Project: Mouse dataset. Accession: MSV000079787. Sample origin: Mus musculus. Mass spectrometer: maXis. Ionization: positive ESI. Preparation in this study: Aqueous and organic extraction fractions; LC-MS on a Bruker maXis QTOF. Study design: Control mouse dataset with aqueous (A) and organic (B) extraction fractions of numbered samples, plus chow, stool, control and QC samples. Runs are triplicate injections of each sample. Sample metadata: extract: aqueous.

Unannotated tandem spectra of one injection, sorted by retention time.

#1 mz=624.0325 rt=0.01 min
- 622.0279 (1000)
- 540.0060 (131)
- 477.9870 (58)
- 558.0131 (47)
- 475.9922 (39)
- 455.9859 (31)
- 624.0336 (30)
- 393.9685 (29)
- 413.9747 (25)
- 415.9713 (21)

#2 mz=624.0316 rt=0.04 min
- 622.0282 (1000)
- 540.0041 (120)
- 477.9880 (53)
- 558.0144 (44)
- 393.9685 (35)
- 475.9924 (32)
- 415.9712 (28)
- 455.9849 (25)
- 624.0304 (24)
- 413.9753 (22)
- 331.9527 (20)

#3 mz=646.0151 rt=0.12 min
- 644.0078 (1000)
- 364.8924 (104)
- 457.1022 (100)
- 456.9660 (95)
- 480.9182 (95)
- 549.4853 (84)
- 387.8711 (82)
- 330.8524 (80)
- 480.9703 (80)
- 526.8359 (80)
- 277.0509 (78)
- 259.0186 (77)
- 515.0254 (77)
- 546.3408 (76)
- 159.9821 (75)
- 446.0850 (73)
- 553.1677 (73)
- 643.5615 (73)
- 365.0217 (72)
- 270.9301 (71)
- 386.1679 (71)
- 506.8876 (69)
- 479.9626 (68)
- 293.1799 (66)
- 135.0142 (64)
- 544.8299 (64)
- 590.8806 (64)
- 419.9391 (63)
- 455.9710 (63)
- 346.9686 (62)
- 516.4495 (62)
- 385.9567 (60)
- 425.1059 (60)
- 483.4352 (59)
- 562.0168 (59)
- 323.2331 (58)

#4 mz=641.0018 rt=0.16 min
- 602.0248 (1000)
- 538.0181 (900)
- 358.0212 (822)
- 472.3369 (778)
- 491.4940 (745)
- 318.9075 (733)
- 351.1071 (733)
- 396.4352 (733)
- 431.3785 (711)
- 525.1335 (711)
- 317.9876 (678)
- 456.8896 (678)
- 267.9411 (667)
- 436.4196 (656)
- 438.9470 (656)
- 473.2283 (656)
- 518.1743 (656)
- 234.9941 (645)
- 355.9193 (645)
- 463.1459 (645)
- 542.0073 (645)
- 373.9636 (622)
- 384.1994 (622)
- 353.3856 (611)
- 451.1604 (600)
- 396.0074 (589)
- 483.8905 (578)
- 303.8426 (567)
- 370.0352 (556)
- 414.4919 (556)
- 622.0214 (556)
- 369.9089 (544)
- 403.9160 (544)
- 416.8128 (544)
- 329.8577 (533)
- 331.9575 (522)

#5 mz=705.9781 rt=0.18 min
- 644.0083 (1000)
- 622.0179 (281)
- 602.0230 (260)
- 645.0147 (151)
- 685.9626 (123)
- 337.1704 (92)
- 544.0639 (92)
- 212.0546 (89)
- 326.9580 (89)
- 621.9504 (88)
- 334.9449 (85)
- 418.9203 (83)
- 489.8497 (82)
- 436.6733 (81)
- 616.3055 (81)
- 477.8853 (79)
- 440.8045 (78)
- 687.9933 (78)
- 386.8998 (77)
- 468.4822 (77)
- 603.7411 (77)
- 659.9650 (77)
- 483.1116 (75)
- 582.0176 (75)
- 466.8424 (74)
- 473.4102 (74)
- 474.5324 (74)
- 474.8793 (74)
- 549.3596 (74)
- 115.0333 (73)
- 427.3701 (73)
- 541.0877 (73)
- 557.9620 (73)
- 372.1017 (71)
- 331.2110 (70)
- 526.1191 (70)

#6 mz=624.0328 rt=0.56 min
- 622.0284 (1000)
- 540.0061 (129)
- 477.9887 (49)
- 558.0151 (48)
- 475.9918 (33)
- 393.9688 (31)
- 455.9858 (28)
- 624.0331 (24)
- 413.9774 (22)
- 415.9726 (22)

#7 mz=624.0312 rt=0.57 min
- 622.0288 (1000)
- 540.0054 (134)
- 477.9872 (46)
- 558.0165 (45)
- 624.0336 (29)
- 475.9938 (28)
- 393.9669 (24)
- 455.9863 (22)

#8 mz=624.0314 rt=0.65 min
- 622.0285 (1000)
- 540.0039 (126)
- 477.9893 (53)
- 558.0142 (37)
- 475.9935 (34)
- 415.9724 (28)
- 393.9691 (27)
- 624.0324 (26)
- 455.9870 (25)
- 541.0101 (22)
- 413.9753 (22)

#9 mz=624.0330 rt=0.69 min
- 622.0280 (1000)
- 540.0051 (126)
- 477.9883 (55)
- 558.0144 (43)
- 624.0309 (30)
- 415.9715 (29)
- 455.9859 (28)
- 393.9722 (27)
- 475.9922 (26)
- 413.9744 (22)

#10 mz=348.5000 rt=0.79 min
- 136.0609 (1000)
- 137.0431 (130)
- 143.0656 (103)
- 248.1113 (103)
- 176.0309 (94)
- 140.0062 (90)
- 205.0706 (90)
- 234.1116 (90)
- 304.6690 (90)
- 144.9760 (89)
- 156.1017 (89)
- 196.1497 (87)
- 218.0816 (85)
- 232.1655 (85)
- 279.1288 (85)
- 327.6747 (85)
- 224.1096 (84)
- 229.1158 (83)
- 247.0184 (83)
- 288.8413 (83)
- 112.0728 (81)
- 225.0282 (81)
- 102.0490 (80)
- 201.1197 (80)
- 219.0938 (80)
- 227.0589 (80)
- 327.2029 (80)
- 149.1124 (79)
- 188.0930 (79)
- 197.0769 (79)
- 199.9890 (79)
- 208.9564 (79)
- 213.9456 (79)
- 186.9229 (78)
- 252.9837 (78)
- 263.0834 (78)

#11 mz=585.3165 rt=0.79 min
- 585.3183 (1000)
- 558.0010 (309)
- 385.1973 (268)
- 467.2062 (266)
- 368.1765 (243)
- 567.3032 (198)
- 424.2287 (138)
- 230.9904 (125)
- 236.1765 (111)
- 439.2351 (109)
- 425.1956 (108)
- 138.0561 (105)
- 440.0321 (105)
- 468.2063 (103)
- 333.0283 (100)
- 357.2499 (100)
- 426.1995 (99)
- 112.1066 (97)
- 392.4749 (97)
- 424.2697 (97)
- 211.1052 (96)
- 243.1053 (96)
- 365.1779 (96)
- 388.1067 (94)
- 550.2893 (93)
- 361.1010 (91)
- 441.6618 (91)
- 338.2276 (90)
- 185.0907 (88)
- 215.1376 (88)
- 242.0823 (88)
- 415.3679 (88)
- 503.2834 (88)
- 144.0142 (87)
- 201.0210 (87)
- 203.0946 (87)

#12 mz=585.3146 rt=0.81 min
- 585.3156 (1000)
- 385.1989 (123)
- 467.2064 (120)
- 368.1795 (117)
- 439.2308 (88)
- 567.3076 (85)
- 298.0597 (82)
- 184.0740 (81)
- 425.1892 (79)
- 285.1144 (73)
- 568.2893 (73)
- 440.2266 (69)
- 222.0409 (67)
- 522.2144 (67)
- 439.1951 (65)
- 303.1151 (64)
- 558.0138 (63)
- 358.1862 (60)
- 533.2878 (60)
- 188.9883 (59)
- 407.1907 (59)
- 440.1965 (58)
- 340.1754 (57)
- 417.6830 (57)
- 252.1443 (56)
- 462.6551 (56)
- 400.6908 (55)
- 415.0767 (54)
- 453.1751 (54)
- 318.0943 (53)
- 543.7810 (53)
- 146.0346 (52)
- 196.9530 (52)
- 347.0279 (52)
- 437.1561 (52)
- 464.0174 (52)

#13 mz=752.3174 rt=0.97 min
- 752.3140 (1000)
- 258.1035 (416)
- 120.0790 (382)
- 519.2192 (380)
- 390.1711 (346)
- 205.0954 (342)
- 243.1086 (342)
- 279.1483 (331)
- 315.1253 (302)
- 576.2353 (299)
- 355.1256 (238)
- 622.0453 (219)
- 345.1288 (210)
- 241.0754 (200)
- 424.1527 (191)
- 520.2147 (191)
- 373.1424 (187)
- 541.1969 (180)
- 446.2072 (176)
- 474.1953 (174)
- 548.2236 (163)
- 325.8398 (157)
- 516.2086 (157)
- 492.2303 (155)
- 141.0654 (151)
- 262.1157 (151)
- 735.3210 (151)
- 375.1408 (149)
- 423.1061 (146)
- 561.9983 (146)
- 630.2719 (144)
- 645.2320 (144)
- 223.0976 (142)
- 351.9132 (142)
- 363.1549 (142)
- 113.0674 (140)

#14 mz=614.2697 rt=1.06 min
- 614.2690 (1000)
- 496.1551 (231)
- 297.0502 (210)
- 211.0500 (188)
- 417.1634 (188)
- 415.1598 (181)
- 414.1545 (179)
- 397.1360 (153)
- 612.2805 (151)
- 412.9900 (146)
- 251.0729 (144)
- 212.0632 (140)
- 183.1139 (136)
- 282.0623 (136)
- 520.9824 (136)
- 262.1124 (134)
- 170.0592 (132)
- 438.2050 (132)
- 334.9230 (130)
- 396.9743 (130)
- 306.1226 (128)
- 389.6606 (128)
- 481.0097 (128)
- 397.0814 (126)
- 212.0284 (124)
- 359.0047 (124)
- 393.1649 (124)
- 412.2906 (124)
- 66.0374 (122)
- 200.1582 (122)
- 262.1382 (122)
- 264.9393 (122)
- 359.1443 (122)
- 423.0650 (122)
- 121.8928 (120)
- 256.0428 (120)

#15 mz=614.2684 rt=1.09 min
- 614.2701 (1000)
- 612.2590 (235)
- 558.0151 (219)
- 414.1679 (199)
- 315.0593 (153)
- 243.0492 (145)
- 209.0425 (143)
- 502.0734 (143)
- 213.0352 (141)
- 104.1038 (139)
- 367.4211 (135)
- 455.8393 (133)
- 497.1557 (133)
- 240.0619 (131)
- 244.0680 (131)
- 130.0721 (130)
- 280.0765 (130)
- 325.0426 (130)
- 356.9186 (130)
- 403.1163 (130)
- 426.0010 (130)
- 429.0791 (130)
- 325.9977 (127)
- 372.1399 (125)
- 331.9212 (124)
- 444.2290 (124)
- 585.3013 (122)
- 254.1824 (120)
- 312.9328 (120)
- 342.1564 (120)
- 415.1931 (120)
- 482.9321 (120)
- 268.9780 (118)
- 463.1699 (118)
- 112.1022 (116)
- 199.0335 (116)

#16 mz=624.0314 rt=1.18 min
- 622.0283 (1000)
- 540.0042 (132)
- 558.0145 (45)
- 477.9879 (42)
- 393.9688 (37)
- 475.9918 (32)
- 624.0322 (22)
- 455.9862 (21)

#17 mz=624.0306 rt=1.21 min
- 622.0283 (1000)
- 540.0065 (137)
- 477.9885 (53)
- 558.0135 (48)
- 475.9926 (37)
- 393.9701 (31)
- 455.9853 (27)
- 624.0323 (26)
- 413.9760 (21)

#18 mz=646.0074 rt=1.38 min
- 644.0036 (1000)
- 498.3168 (152)
- 248.1613 (151)
- 613.3195 (143)
- 449.4373 (139)
- 547.7607 (135)
- 492.1472 (133)
- 185.0879 (129)
- 287.9251 (127)
- 528.6282 (127)
- 412.9536 (125)
- 481.9836 (125)
- 388.8792 (123)
- 147.1092 (121)
- 196.0712 (121)
- 516.9681 (121)
- 583.3242 (121)
- 339.9828 (115)
- 423.0282 (113)
- 519.6658 (113)
- 572.7925 (113)
- 622.0149 (113)
- 121.0286 (111)
- 240.1291 (109)
- 291.1355 (109)
- 554.2122 (109)
- 268.1170 (107)
- 566.3424 (107)
- 447.4144 (105)
- 644.1193 (105)
- 272.7086 (103)
- 303.1353 (103)
- 407.9258 (103)
- 481.7477 (103)
- 505.0926 (103)
- 536.2515 (103)

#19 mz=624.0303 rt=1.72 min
- 622.0286 (1000)
- 540.0054 (126)
- 558.0169 (47)
- 477.9884 (46)
- 475.9931 (32)
- 415.9702 (29)
- 455.9852 (28)
- 624.0324 (28)
- 393.9702 (25)
- 331.9529 (20)

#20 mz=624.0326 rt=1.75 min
- 622.0283 (1000)
- 540.0056 (119)
- 477.9872 (42)
- 558.0144 (38)
- 475.9936 (31)
- 455.9861 (28)
- 393.9678 (27)
- 624.0309 (26)
- 413.9757 (23)

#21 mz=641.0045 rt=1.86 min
- 602.0250 (1000)
- 622.0158 (605)
- 408.1066 (597)
- 294.0803 (581)
- 391.3714 (573)
- 234.1041 (557)
- 360.9002 (541)
- 499.0767 (532)
- 476.9763 (508)
- 412.0118 (484)
- 446.8925 (484)
- 311.1363 (476)
- 331.9647 (476)
- 332.1388 (476)
- 350.0897 (476)
- 436.3988 (476)
- 400.9655 (468)
- 543.6832 (468)
- 499.0278 (460)
- 405.6577 (452)
- 603.0321 (452)
- 309.1070 (444)
- 325.9870 (444)
- 422.9053 (444)
- 284.1385 (436)
- 411.0751 (436)
- 427.9421 (436)
- 541.2189 (436)
- 584.0165 (436)
- 499.8017 (427)
- 520.8506 (427)
- 309.9824 (419)
- 439.9480 (419)
- 443.7510 (419)
- 483.5009 (419)
- 497.0070 (419)

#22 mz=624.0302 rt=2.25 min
- 622.0283 (1000)
- 540.0044 (135)
- 477.9884 (49)
- 558.0156 (46)
- 393.9702 (40)
- 475.9917 (34)
- 455.9864 (24)
- 541.0072 (24)
- 413.9749 (20)

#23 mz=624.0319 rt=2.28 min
- 622.0281 (1000)
- 540.0034 (139)
- 477.9865 (54)
- 558.0143 (47)
- 393.9690 (33)
- 624.0333 (24)
- 455.9864 (24)
- 413.9765 (23)
- 475.9928 (22)
- 415.9710 (21)

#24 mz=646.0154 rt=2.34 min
- 644.0087 (1000)
- 155.0763 (262)
- 623.2563 (251)
- 215.1290 (227)
- 516.6170 (221)
- 286.1549 (213)
- 578.2306 (194)
- 424.3429 (191)
- 348.8174 (188)
- 640.2186 (178)
- 243.1765 (172)
- 332.1025 (172)
- 355.6602 (172)
- 356.9563 (172)
- 323.0650 (169)
- 469.0682 (169)
- 471.3598 (169)
- 617.2243 (169)
- 194.0227 (164)
- 358.9784 (164)
- 514.2990 (164)
- 123.1132 (161)
- 267.0199 (161)
- 387.2599 (158)
- 635.1677 (158)
- 247.1308 (156)
- 285.1693 (156)
- 311.1399 (156)
- 405.9184 (156)
- 491.5337 (156)
- 506.1532 (156)
- 125.0330 (153)
- 128.0351 (153)
- 142.0481 (153)
- 288.0771 (153)
- 327.1379 (153)

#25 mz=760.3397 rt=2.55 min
- 213.0853 (1000)
- 760.3440 (793)
- 185.0898 (414)
- 129.1006 (384)
- 326.1715 (285)
- 230.1509 (273)
- 478.2505 (236)
- 183.1479 (235)
- 148.0618 (228)
- 249.1121 (209)
- 568.2641 (191)
- 308.1547 (186)
- 721.9486 (176)
- 704.3215 (172)
- 470.2285 (170)
- 751.3154 (170)
- 589.2697 (167)
- 598.7663 (163)
- 212.1378 (162)
- 359.1976 (160)
- 346.1207 (159)
- 751.8386 (157)
- 460.1614 (152)
- 475.1636 (152)
- 226.0772 (151)
- 377.2010 (146)
- 635.2681 (144)
- 464.7678 (138)
- 502.2653 (136)
- 454.2244 (133)
- 390.7693 (129)
- 378.2009 (128)
- 298.1729 (126)
- 511.3515 (125)
- 742.8204 (125)
- 541.0785 (123)

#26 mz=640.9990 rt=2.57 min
- 602.0108 (1000)
- 603.0078 (746)
- 455.9032 (727)
- 622.0321 (718)
- 428.8361 (709)
- 563.7027 (691)
- 596.2629 (691)
- 611.5956 (655)
- 175.0920 (646)
- 388.1613 (636)
- 246.7806 (627)
- 226.1580 (618)
- 421.0208 (618)
- 578.6663 (618)
- 407.0339 (591)
- 506.1622 (582)
- 237.0764 (573)
- 366.1292 (573)
- 283.0760 (563)
- 445.2090 (563)
- 477.9810 (563)
- 502.0022 (563)
- 516.2598 (563)
- 390.1047 (536)
- 104.0510 (527)
- 173.0753 (527)
- 398.9599 (527)
- 433.4810 (527)
- 533.9727 (527)
- 538.0320 (527)
- 458.8928 (518)
- 509.1577 (518)
- 352.9481 (509)
- 389.4642 (509)
- 450.9829 (509)
- 457.8686 (509)

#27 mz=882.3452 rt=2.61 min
- 882.3458 (1000)
- 476.1968 (641)
- 371.1491 (275)
- 458.1808 (267)
- 227.0963 (248)
- 477.1935 (219)
- 690.2762 (177)
- 284.1258 (175)
- 199.1055 (164)
- 456.1714 (145)
- 864.3269 (145)
- 353.1439 (132)
- 525.1990 (122)
- 777.2975 (122)
- 342.1332 (121)
- 464.1761 (110)
- 259.0028 (108)
- 622.0219 (107)
- 326.1418 (105)
- 389.1228 (102)
- 228.1054 (99)
- 548.1849 (98)
- 207.1144 (96)
- 504.2284 (96)
- 256.0863 (95)
- 285.1122 (95)
- 407.4357 (92)
- 408.1632 (91)
- 544.2267 (91)
- 591.2255 (91)
- 185.0961 (90)
- 615.2380 (89)
- 759.2840 (89)
- 764.8301 (86)
- 407.1533 (85)
- 614.1185 (84)

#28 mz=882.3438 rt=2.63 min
- 476.1960 (1000)
- 882.3432 (601)
- 227.1000 (327)
- 477.1993 (250)
- 371.1529 (186)
- 207.1135 (165)
- 399.1492 (159)
- 458.1826 (158)
- 690.2656 (158)
- 633.2441 (157)
- 777.3076 (147)
- 407.1524 (137)
- 284.1218 (113)
- 648.2469 (92)
- 408.1505 (91)
- 591.2231 (91)
- 235.1054 (86)
- 199.1060 (79)
- 543.2153 (79)
- 630.2407 (73)
- 634.2580 (71)
- 343.1611 (70)
- 208.1219 (69)
- 292.1265 (69)
- 615.2338 (67)
- 389.1336 (66)
- 778.3063 (63)
- 864.3665 (61)
- 440.1771 (60)
- 691.2811 (60)
- 285.1314 (59)
- 478.2013 (59)
- 200.1102 (57)
- 325.1074 (57)
- 504.2038 (56)
- 372.1605 (55)

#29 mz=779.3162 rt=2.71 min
- 460.2045 (1000)
- 779.3147 (866)
- 227.1027 (733)
- 690.2698 (541)
- 120.0799 (357)
- 320.1227 (321)
- 371.1533 (305)
- 461.2059 (303)
- 199.1069 (291)
- 622.0367 (242)
- 345.1414 (204)
- 632.2687 (204)
- 284.1240 (197)
- 462.1994 (189)
- 301.1518 (180)
- 603.2357 (171)
- 546.2184 (170)
- 185.0914 (161)
- 672.2612 (153)
- 399.1504 (146)
- 102.0549 (145)
- 673.2745 (145)
- 298.1035 (140)
- 442.1918 (137)
- 342.1349 (133)
- 398.1727 (133)
- 762.2988 (132)
- 353.1403 (128)
- 381.1339 (128)
- 205.0897 (125)
- 274.1231 (125)
- 441.1837 (124)
- 228.1064 (122)
- 417.1791 (121)
- 557.2125 (120)
- 500.2129 (117)

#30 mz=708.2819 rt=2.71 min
- 302.1328 (1000)
- 303.1333 (408)
- 227.1012 (302)
- 708.2900 (272)
- 207.1116 (245)
- 622.0236 (230)
- 705.9731 (196)
- 169.0950 (165)
- 408.1572 (155)
- 120.0802 (153)
- 407.1615 (153)
- 205.0776 (139)
- 181.0996 (135)
- 633.2609 (135)
- 187.0662 (132)
- 213.0865 (132)
- 634.2538 (130)
- 330.1288 (127)
- 474.1838 (127)
- 257.0844 (119)
- 199.1083 (117)
- 228.1033 (117)
- 706.1340 (117)
- 391.7415 (116)
- 481.1974 (116)
- 517.9822 (116)
- 615.1740 (116)
- 617.2440 (116)
- 389.7941 (113)
- 403.9879 (113)
- 504.2058 (113)
- 514.5698 (111)
- 551.6895 (106)
- 162.0859 (104)
- 270.1576 (104)
- 544.1427 (104)

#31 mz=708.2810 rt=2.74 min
- 302.1339 (1000)
- 207.1116 (500)
- 227.1001 (475)
- 708.2784 (325)
- 705.9827 (312)
- 199.1032 (215)
- 407.1560 (202)
- 303.1312 (161)
- 213.0884 (130)
- 185.0948 (122)
- 633.2499 (117)
- 304.1407 (116)
- 208.1084 (114)
- 344.1480 (107)
- 208.0108 (106)
- 292.1420 (106)
- 320.1203 (106)
- 477.7068 (103)
- 235.1099 (100)
- 625.9124 (100)
- 120.0816 (98)
- 569.2447 (96)
- 523.0104 (92)
- 228.1093 (89)
- 417.1560 (89)
- 543.2332 (89)
- 696.6047 (87)
- 281.9854 (86)
- 501.4315 (86)
- 599.9572 (85)
- 136.0684 (84)
- 380.8868 (82)
- 408.1951 (81)
- 452.9503 (81)
- 662.5777 (81)
- 205.0787 (80)

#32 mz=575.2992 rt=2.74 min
- 185.1627 (1000)
- 234.1452 (460)
- 189.0830 (324)
- 171.0745 (240)
- 217.0809 (231)
- 213.1587 (214)
- 333.2066 (206)
- 187.1090 (192)
- 290.0952 (192)
- 488.1686 (184)
- 129.1000 (181)
- 569.2138 (168)
- 506.1735 (149)
- 389.1628 (148)
- 489.1657 (146)
- 425.1418 (145)
- 147.1130 (140)
- 302.1376 (130)
- 471.1650 (124)
- 414.2610 (121)
- 547.3090 (120)
- 272.0916 (118)
- 470.1489 (117)
- 186.1677 (115)
- 379.3580 (114)
- 300.1884 (113)
- 102.0670 (111)
- 420.9799 (111)
- 432.2927 (111)
- 194.9915 (110)
- 474.7622 (105)
- 116.0302 (104)
- 172.1497 (104)
- 271.0023 (102)
- 384.1955 (102)
- 408.2078 (102)

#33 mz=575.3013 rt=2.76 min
- 185.1636 (1000)
- 217.0825 (319)
- 234.1446 (313)
- 189.0862 (301)
- 213.1575 (270)
- 290.1016 (265)
- 186.1678 (222)
- 272.0863 (220)
- 333.2086 (218)
- 286.1013 (214)
- 506.1700 (186)
- 214.1586 (173)
- 361.1582 (173)
- 147.1113 (172)
- 255.1449 (157)
- 389.1647 (153)
- 228.1318 (144)
- 547.3293 (144)
- 218.0847 (130)
- 199.0711 (129)
- 355.1225 (127)
- 390.1756 (127)
- 488.1678 (124)
- 507.1686 (122)
- 433.2837 (120)
- 216.1338 (119)
- 419.1379 (119)
- 358.1471 (115)
- 298.1386 (111)
- 401.1958 (110)
- 454.0483 (108)
- 572.2578 (108)
- 401.1333 (106)
- 187.1063 (105)
- 373.1265 (104)
- 419.7682 (104)

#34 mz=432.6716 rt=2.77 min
- 268.1103 (1000)
- 324.1216 (544)
- 290.1055 (468)
- 397.1561 (383)
- 313.1123 (350)
- 424.6714 (306)
- 367.1287 (281)
- 136.0651 (277)
- 102.0542 (274)
- 185.0528 (253)
- 331.2329 (244)
- 242.1091 (242)
- 379.1412 (240)
- 409.1139 (240)
- 349.1856 (235)
- 201.1071 (230)
- 418.1876 (230)
- 364.1555 (224)
- 374.1547 (212)
- 141.1080 (198)
- 245.1097 (198)
- 273.1007 (187)
- 182.1323 (184)
- 307.7895 (184)
- 387.1310 (184)
- 253.0910 (182)
- 428.2347 (182)
- 281.0927 (180)
- 410.1592 (177)
- 423.6645 (177)
- 426.1533 (175)
- 211.1458 (173)
- 269.0821 (171)
- 320.1279 (171)

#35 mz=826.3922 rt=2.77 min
- 330.1281 (1000)
- 401.1660 (623)
- 240.1335 (562)
- 187.1045 (443)
- 426.2343 (438)
- 640.2906 (417)
- 569.2599 (295)
- 169.0935 (242)
- 259.0916 (224)
- 260.0890 (126)
- 331.1308 (125)
- 427.2343 (122)
- 641.2889 (110)
- 241.1327 (108)
- 402.1624 (105)
- 498.2194 (105)
- 383.1469 (104)
- 188.1100 (102)
- 644.0006 (102)
- 258.1415 (83)
- 497.2484 (83)
- 312.1242 (81)
- 311.1669 (80)
- 141.0979 (79)
- 241.0792 (73)
- 312.1711 (73)
- 130.0524 (65)
- 674.6819 (63)
- 659.7638 (61)
- 623.7437 (59)
- 302.1422 (58)
- 384.1664 (58)
- 524.0261 (56)
- 673.2352 (54)
- 469.2021 (53)
- 685.8004 (52)

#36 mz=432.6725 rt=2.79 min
- 432.6718 (1000)
- 268.1086 (946)
- 290.1067 (881)
- 281.0958 (496)
- 397.1579 (472)
- 269.1095 (433)
- 187.1057 (392)
- 102.0560 (371)
- 295.1385 (338)
- 420.1642 (330)
- 169.1281 (325)
- 273.1005 (302)
- 360.6549 (291)
- 207.1143 (287)
- 423.6729 (284)
- 252.1023 (280)
- 368.1531 (265)
- 340.1237 (237)
- 295.1075 (231)
- 349.1219 (224)
- 326.1316 (222)
- 245.1090 (216)
- 129.1024 (213)
- 379.1536 (213)
- 152.0684 (209)
- 345.1512 (207)
- 418.1783 (205)
- 324.1225 (203)
- 235.0767 (196)
- 313.1190 (194)
- 339.1374 (194)
- 227.0973 (188)
- 311.1647 (179)

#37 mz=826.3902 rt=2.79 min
- 401.1654 (1000)
- 330.1289 (892)
- 240.1322 (676)
- 426.2330 (671)
- 259.0915 (405)
- 187.1067 (356)
- 640.2882 (289)
- 569.2527 (233)
- 402.1675 (200)
- 169.0943 (197)
- 311.1689 (165)
- 331.1317 (165)
- 258.1392 (154)
- 403.1627 (151)
- 498.2216 (151)
- 641.2870 (147)
- 427.2383 (145)
- 241.0818 (112)
- 570.2574 (99)
- 199.0715 (92)
- 302.1351 (92)
- 551.2527 (87)
- 212.1394 (77)
- 241.1354 (75)
- 499.2183 (71)
- 240.1739 (70)
- 242.0842 (67)
- 260.0965 (66)
- 408.2156 (65)
- 383.1542 (63)
- 272.1176 (62)
- 642.3019 (61)
- 807.3233 (60)
- 497.2713 (58)
- 312.1197 (57)
- 337.1873 (56)

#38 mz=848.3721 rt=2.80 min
- 848.3696 (1000)
- 778.3280 (70)
- 686.7704 (65)
- 591.2948 (64)
- 598.6617 (60)
- 225.1268 (59)
- 784.2604 (59)
- 657.9604 (57)
- 426.2285 (57)
- 590.2917 (57)
- 635.2784 (57)
- 787.3008 (57)
- 650.6399 (53)
- 424.6552 (51)
- 517.2057 (51)
- 615.6965 (51)
- 499.1528 (50)
- 581.5189 (50)
- 539.3951 (49)
- 612.3494 (49)
- 745.4758 (49)
- 605.0893 (48)
- 342.1333 (47)
- 594.1368 (47)
- 600.6989 (47)
- 605.2390 (47)
- 622.6957 (47)
- 792.8054 (47)
- 832.3963 (47)
- 360.1524 (47)
- 569.2413 (47)
- 598.1700 (47)
- 634.1706 (47)
- 107.9710 (46)
- 246.0622 (46)
- 546.4764 (46)

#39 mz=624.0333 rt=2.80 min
- 622.0281 (1000)
- 540.0049 (104)
- 477.9877 (50)
- 558.0134 (33)
- 455.9849 (25)
- 393.9693 (25)
- 475.9936 (24)
- 624.0330 (23)

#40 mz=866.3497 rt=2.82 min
- 460.2027 (1000)
- 866.3474 (961)
- 761.3104 (416)
- 355.1617 (337)
- 633.2507 (251)
- 227.1030 (249)
- 407.1552 (206)
- 442.1866 (200)
- 461.2137 (195)
- 634.2499 (191)
- 235.1078 (179)
- 762.3107 (169)
- 284.1246 (167)
- 207.1107 (157)
- 690.2623 (138)
- 462.2050 (135)
- 848.3279 (132)
- 575.2142 (127)
- 632.2625 (125)
- 216.0933 (116)
- 236.1040 (104)
- 864.3220 (102)
- 327.1646 (100)
- 257.0695 (97)
- 527.2037 (96)
- 478.1888 (95)
- 424.1807 (94)
- 504.2071 (94)
- 199.1017 (92)
- 546.2057 (90)
- 399.1515 (85)
- 373.1393 (82)
- 356.1711 (81)
- 342.1317 (81)
- 301.1481 (80)
- 228.1073 (78)
